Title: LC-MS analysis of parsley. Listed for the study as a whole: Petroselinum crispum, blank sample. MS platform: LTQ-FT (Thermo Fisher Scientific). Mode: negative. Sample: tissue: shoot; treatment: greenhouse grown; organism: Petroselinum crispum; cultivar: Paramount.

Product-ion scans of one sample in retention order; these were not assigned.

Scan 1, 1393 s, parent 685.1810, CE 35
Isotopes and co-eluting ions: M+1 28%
+++ (> 40 %) | 667.1750
++ (10–40 %) | 552.5403,581.1371,521.1162,409.2884,625.1621,480.4698,303.0739,315.7346,502.3049,321.0833
+ (≤ 10 %) | 526.2503,420.9659,421.0171,303.0322,195.0509,421.0764,207.2022,451.7002,337.8982,329.3365,451.8874

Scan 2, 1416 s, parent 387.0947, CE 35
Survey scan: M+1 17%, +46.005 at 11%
+++ (> 40 %) | 341.1088,153.0557,225.0405,267.0509
++ (10–40 %) | 197.0455
+ (≤ 10 %) | 327.0726,138.0320,182.0219,178.2259,341.1353,152.9959,226.0451,350.9503,178.7980,190.7786,252.8209,340.9713,225.2014

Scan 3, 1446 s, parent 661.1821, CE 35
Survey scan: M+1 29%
+++ (> 40 %) | 629.1595,471.1350
++ (10–40 %) | 513.1450,480.4496,643.1753,581.6231,502.2840,567.1613,552.5066,409.2762,581.5674,334.8496,228.1509
+ (≤ 10 %) | 260.1264,334.8717,483.9739,572.5380,409.1564,585.2958,190.8846,629.6666,581.3774

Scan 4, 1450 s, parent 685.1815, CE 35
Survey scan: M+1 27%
+++ (> 40 %) | 667.1755
++ (10–40 %) | 521.1167,581.1403,480.4475,502.3020,409.2766,303.0713,628.0043,552.5447
+ (≤ 10 %) | 520.9531,625.1729,667.6830,220.8889,629.2531,350.0352,592.3355,601.7767,666.9624,349.9325,625.6133,601.6265,465.5580

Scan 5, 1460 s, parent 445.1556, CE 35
+++ (> 40 %) | 399.1518
++ (10–40 %) | 425.0070,409.2701,334.8605,371.0805,135.0742,229.8351,424.8762,223.9025,390.0143,371.1919,409.1617,371.3192,390.2442,399.2003
+ (≤ 10 %) | 409.3387,402.2581,424.8029,209.1994

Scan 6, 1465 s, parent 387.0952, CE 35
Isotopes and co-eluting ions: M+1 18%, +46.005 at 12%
+++ (> 40 %) | 153.0558,341.1087,225.0405,267.0509
++ (10–40 %) | 197.0453
+ (≤ 10 %) | 138.0326,327.0739,315.7325,138.0435,224.9846,340.9622,224.9947,138.0478,266.9511,266.9590,302.9500,97.8805,303.0079,302.9871,341.3184,225.0023,245.2364

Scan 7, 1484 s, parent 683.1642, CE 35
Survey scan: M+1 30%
+++ (> 40 %) | 554.1281,306.0771,410.0685
++ (10–40 %) | 665.1534,376.0843,409.3021,442.0455,552.5583,502.3258,254.0790,388.9818,460.3637,460.4619,261.3229,517.7838,518.4047,334.8956,444.0597,456.1309,238.2436,535.3485,526.0353

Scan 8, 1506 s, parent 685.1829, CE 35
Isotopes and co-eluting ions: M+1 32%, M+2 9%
+++ (> 40 %) | 667.1743
++ (10–40 %) | 521.1165,442.0257,480.4591,581.1367,552.5315,625.1689,539.1210,321.0856,384.7975,334.8686
+ (≤ 10 %) | 619.8929,382.8807,613.6644,381.0868,613.8053,385.2626,613.5400,557.7839,441.9374,623.0788,667.9784

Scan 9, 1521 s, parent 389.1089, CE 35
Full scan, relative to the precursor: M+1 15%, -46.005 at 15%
+++ (> 40 %) | 343.1068
++ (10–40 %) | 227.0556,367.8757,166.1908
+ (≤ 10 %) | 105.1432,139.0243,108.0579,283.7599,119.1100,369.1747,283.7343,322.6871,313.1066,189.8186,108.0623,110.0785,149.8589,110.0821,189.8667,149.8444

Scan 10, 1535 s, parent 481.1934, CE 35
+++ (> 40 %) | 394.6579,425.0200,265.8165,181.1033,312.0852,342.3712,342.3983,477.5816,259.7897,312.1276,452.1649,147.8852
++ (10–40 %) | 452.2706,212.1825,408.7447,179.0578,477.7588,208.1209,174.0009

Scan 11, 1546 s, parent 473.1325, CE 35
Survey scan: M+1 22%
+++ (> 40 %) | 455.1238
++ (10–40 %) | 409.2716,394.6599,157.1667,409.2307,293.0609,409.0022,166.8245,402.1805,184.0901,360.7688,451.0009,409.0324,223.2060,454.8646,279.0907,459.1691,306.8602,293.0451,251.1411,243.2589,143.8486

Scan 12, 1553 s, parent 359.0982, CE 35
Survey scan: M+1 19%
+++ (> 40 %) | 315.1313
++ (10–40 %) | 273.1179,353.7000,353.8441,151.1313,216.9031
+ (≤ 10 %) | 162.1351,276.2657,265.7475,87.9232,181.8219,109.0725,241.2383,95.0986,109.0919,353.7859,87.9218,241.1841,353.7321,273.0780,96.9894,162.1216
